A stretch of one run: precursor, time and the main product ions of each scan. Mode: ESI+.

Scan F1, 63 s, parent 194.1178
- 50-100%: 135.044, 194.118
- 10-50%: 58.066
- 0-10%: 107.049, 188.925

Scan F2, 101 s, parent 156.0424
- 50-100%: 72.937, 113.964, 131.974, 156.042
- 10-50%: 90.948
- 0-10%: 74.097, 108.958, 114.965, 115.964, 130.063, 132.976

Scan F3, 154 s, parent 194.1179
- 50-100%: 135.044, 194.118
- 10-50%: 58.066
- 0-10%: 107.049, 188.925

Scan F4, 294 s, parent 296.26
- 50-100%: 296.256
- 10-50%: 232.928
- 0-10%: 84.960, 132.170, 140.975, 250.938, 272.851

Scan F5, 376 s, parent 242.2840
- 50-100%: 242.284
- 10-50%: 57.070, 71.086, 85.101
- 0-10%: 84.960, 110.977, 112.145

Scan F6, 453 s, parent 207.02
- 50-100%: 115.964
- 10-50%: 133.975, 184.002
- 0-10%: 116.972, 156.991, 165.991

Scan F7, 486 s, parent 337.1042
- 50-100%: 337.104
- 10-50%: 218.869, 308.901
- 0-10%: 129.068, 272.863, 299.829

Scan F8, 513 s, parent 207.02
- 50-100%: 115.964
- 10-50%: 133.975, 184.002
- 0-10%: 116.972, 156.991, 165.991

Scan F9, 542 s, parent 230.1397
- 50-100%: 230.142
- 10-50%: 148.087
- 0-10%: 180.925, 189.114

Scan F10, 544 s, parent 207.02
- 50-100%: 115.964
- 10-50%: 133.975, 184.002
- 0-10%: 116.972, 156.991, 165.991

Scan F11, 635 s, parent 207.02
- 50-100%: 115.964
- 10-50%: 133.975, 184.002
- 0-10%: 116.972, 156.991, 165.114, 165.991

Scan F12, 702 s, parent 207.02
- 50-100%: 115.964
- 10-50%: 133.975, 184.002
- 0-10%: 116.972, 124.087, 156.991, 165.114, 165.991

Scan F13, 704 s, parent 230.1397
- 50-100%: 230.141
- 10-50%: 148.087, 211.126
- 0-10%: 52.007, 62.925, 147.093, 149.071, 188.119, 189.114

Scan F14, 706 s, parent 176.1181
- 50-100%: 176.118
- 0-10%: 94.065, 95.061, 133.076, 134.071, 135.055, 135.066, 135.092, 136.087, 136.099, 137.095, 148.087, 148.112, 149.107, 158.071, 159.066, 159.092, 161.095

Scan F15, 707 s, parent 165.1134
- 50-100%: 83.061, 148.087, 165.114
- 10-50%: 107.060, 124.087, 125.082
- 0-10%: 59.061, 66.034, 115.964, 123.092, 125.071, 147.092, 149.082

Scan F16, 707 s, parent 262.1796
- 50-100%: 262.180
- 10-50%: 58.066
- 0-10%: 57.070, 90.977, 124.087, 138.103, 149.060, 161.095, 164.107, 178.160, 179.107, 189.091, 202.134, 205.123, 206.118, 217.159, 245.155

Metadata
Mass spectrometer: Q Exactive
Study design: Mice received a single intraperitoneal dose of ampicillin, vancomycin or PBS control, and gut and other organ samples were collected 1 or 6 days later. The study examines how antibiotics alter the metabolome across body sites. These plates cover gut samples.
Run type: blank
Method: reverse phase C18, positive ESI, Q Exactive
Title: ABX 3D Mouse Plates 1-16
